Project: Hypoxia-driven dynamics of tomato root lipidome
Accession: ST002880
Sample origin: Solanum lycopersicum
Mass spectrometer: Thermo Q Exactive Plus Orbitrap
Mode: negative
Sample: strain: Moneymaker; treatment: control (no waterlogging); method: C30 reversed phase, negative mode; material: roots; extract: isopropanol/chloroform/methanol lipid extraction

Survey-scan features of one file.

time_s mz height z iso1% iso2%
800 131.0602 2.2e5 - - -
800 710.4672 1.3e5 1 57 -
802 146.9224 3.4e5 - - -
802 771.5196 1.2e5 - - -
803 112.9803 1.3e5 - - -
803 707.4874 9.5e4 - - -
805 112.9460 9.5e4 - - -
807 835.5588 1.3e5 1 64 -
808 859.5346 2.7e5 1 46 -
810 973.6112 4.2e5 1 55 17
810 756.5645 1.0e5 1 48 -
811 625.4412 3.7e5 1 44 9
811 100.9245 3.6e5 - - -
811 776.5452 3.1e5 1 44 17
811 671.4468 9.9e4 1 44 -
811 798.5290 9.5e4 1 58 -
813 134.8934 3.5e5 - - -
813 218.8776 1.1e5 - - -
816 117.9178 5.7e5 - - -
816 571.3941 3.8e5 1 41 -
816 599.4259 2.6e5 1 36 -
816 131.0603 2.3e5 - - -
816 113.0230 2.1e5 - - -
816 219.8783 2.0e5 - - -
816 484.2503 1.1e5 - - -
816 159.0388 1.1e5 - - -
816 557.3783 9.0e4 1 43 -
818 130.9278 3.5e5 - - -
818 220.8771 2.1e5 - - -
818 772.5138 2.0e5 1 53 -
818 739.5415 1.7e5 - - -
818 115.9594 1.2e5 - - -
818 439.2524 9.8e4 - - -
818 156.8939 8.9e4 - - -
818 786.5743 8.6e4 1 79 -
819 793.5147 3.5e5 1 46 15
819 222.8779 2.8e5 - - -
819 134.9206 1.8e5 - - -
819 102.9306 1.7e5 - - -
819 112.9802 1.6e5 - - -
819 537.4317 1.6e5 1 32 -
819 112.9449 1.5e5 - - -
819 115.8786 1.3e5 - - -
819 115.9150 1.1e5 - - -
819 115.9231 1.0e5 - - -
819 631.4154 9.8e4 1 55 -
819 198.8638 8.4e4 - - -
821 142.9279 5.6e5 - - -
821 585.4098 4.8e5 1 38 10
821 439.0518 4.5e5 1 19 10
821 145.9301 4.0e5 - - -
821 259.9008 3.3e5 - - -
821 160.9174 2.4e5 - - -
821 162.8925 1.4e5 - - -
821 226.9782 1.3e5 - - -
821 643.1788 1.3e5 - - -
821 334.8549 1.2e5 - - -
821 333.8561 1.1e5 - - -
821 341.8576 1.1e5 - - -
821 157.9000 1.0e5 - - -
821 260.8992 9.7e4 - - -
821 159.8929 9.2e4 - - -
821 187.8881 8.8e4 - - -
823 200.8583 8.3e5 - - -
823 133.9224 7.7e5 1 9 -
823 118.9229 7.1e5 - - -
823 101.9324 6.9e5 1 8 -
823 114.9328 6.4e5 - - -
823 134.8935 5.6e5 - - -
823 189.9205 5.3e5 - - -
823 303.8987 2.6e5 1 23 -
823 485.0419 2.3e5 1 38 -
823 131.9145 2.3e5 1 16 -
823 201.8585 2.1e5 - - -
823 118.9352 2.0e5 - - -
823 764.5239 1.9e5 1 54 -
823 216.8792 1.8e5 - - -
823 128.9273 1.7e5 - - -
823 256.9064 1.6e5 - - -
823 336.8558 1.6e5 - - -
823 101.9227 1.4e5 - - -
823 342.8550 1.3e5 - - -
823 115.9609 1.2e5 - - -
823 224.8800 1.2e5 - - -
823 101.9400 1.2e5 - - -
823 188.8870 1.1e5 - - -
823 115.8799 1.1e5 - - -
823 159.0411 1.0e5 - - -
823 745.3932 9.4e4 - - -
823 330.8572 9.1e4 - - -
823 184.8891 9.0e4 - - -
823 160.8917 8.5e4 - - -
823 160.9901 8.4e4 - - -
823 119.9230 7.9e4 - - -
824 160.9729 5.9e5 - - -
824 199.8505 2.5e5 - - -
824 136.8905 1.6e5 - - -
824 190.8876 1.3e5 - - -
824 213.9103 1.3e5 - - -
824 115.9156 1.2e5 - - -
824 173.9254 1.1e5 - - -
826 752.5241 5.5e5 1 50 13
826 112.9884 1.8e5 - - -
826 819.5308 1.3e5 1 58 23
826 221.8784 1.3e5 - - -
826 644.1809 8.6e4 - - -
828 597.4101 3.8e5 1 40 -
828 586.4351 3.2e5 1 18 -
828 112.9806 1.6e5 - - -
831 764.5461 2.2e5 - - -
831 585.4317 6.1e5 - - -
835 765.5497 9.2e4 1 40 -
837 569.4367 1.3e5 1 43 -
837 756.5190 2.4e5 1 53 17
837 617.3995 1.3e5 1 39 11
838 571.3942 6.6e5 1 41 8
840 951.4905 1.2e5 1 62 -
840 742.5418 9.7e4 1 71 22
846 767.5320 2.0e5 1 56 18
847 688.4924 3.1e5 1 38 10
848 797.5430 3.6e5 1 39 10
851 146.9224 3.3e5 - - -
852 835.5351 5.7e5 1 43 14
852 145.9301 1.2e5 - - -
854 790.5612 3.0e5 1 47 12
855 529.5319 2.0e5 1 36 -
855 397.3690 2.0e5 1 25 -
855 112.9802 1.4e5 - - -
855 112.9449 1.2e5 - - -
857 642.5206 1.7e5 - - -
857 600.5215 1.6e5 1 51 -
857 919.5644 1.0e5 1 59 34
857 687.5228 1.0e5 - - -
858 987.6271 2.1e5 1 61 25
858 688.5112 9.9e4 - - -
860 691.4831 3.2e5 1 42 10
860 671.4669 1.9e5 1 40 -
860 786.5737 1.4e5 1 59 21
860 102.9306 1.3e5 - - -
860 112.9460 1.2e5 - - -
860 342.8552 1.1e5 - - -
860 213.9103 9.8e4 - - -
860 128.9273 8.6e4 - - -
860 226.9782 7.9e4 - - -
861 156.9801 8.4e5 1 4 14
861 145.9226 8.3e5 1 12 -
861 212.9105 8.2e5 - - -
861 113.9250 6.7e5 - - -
861 258.9010 6.3e5 - - -
861 133.9224 5.4e5 1 8 -
861 159.9779 5.1e5 - - -
861 101.9324 4.3e5 1 5 -
861 117.9178 4.1e5 - - -
861 114.9328 4.0e5 - - -
861 142.9279 3.9e5 - - -
861 189.9205 3.8e5 - - -
861 200.8583 3.3e5 - - -
861 145.9302 2.7e5 - - -
861 130.9278 2.5e5 - - -
861 439.0519 2.4e5 1 23 -
861 131.9145 1.8e5 1 17 -
861 220.8772 1.7e5 - - -
861 134.9207 1.5e5 - - -
861 160.9175 1.4e5 - - -
861 101.9228 1.4e5 - - -
861 219.8783 1.4e5 - - -
861 199.8505 1.4e5 - - -
861 216.8793 1.3e5 - - -
861 259.9008 1.2e5 - - -
861 118.9352 1.2e5 - - -
861 303.8988 1.1e5 - - -
861 190.8877 1.1e5 - - -
861 221.8785 1.1e5 - - -
861 965.5554 1.0e5 1 92 40
861 162.8925 1.0e5 - - -
861 643.1792 1.0e5 1 62 -
861 485.0419 9.7e4 - - -
861 580.4951 9.7e4 1 35 -
861 201.8586 9.4e4 - - -
861 341.8575 9.1e4 - - -
861 218.8776 8.8e4 - - -
861 681.5316 8.8e4 1 60 -
861 136.8905 8.3e4 - - -
861 796.5983 7.8e4 - - -
863 134.8935 2.8e5 - - -
863 222.8779 2.4e5 - - -
863 113.0232 2.1e5 - - -
863 598.5056 1.4e5 - - -
863 531.3631 1.1e5 1 40 -
863 158.9677 1.0e5 - - -
863 114.9886 1.0e5 - - -
863 712.4845 9.3e4 1 67 -
863 224.8800 9.2e4 - - -
863 159.0400 9.1e4 - - -
863 115.9146 8.2e4 - - -
863 173.9254 8.1e4 - - -
865 485.3575 5.9e5 1 37 -
865 807.5311 1.1e5 1 61 -
865 742.5398 9.9e4 1 45 -
865 115.9596 8.9e4 - - -
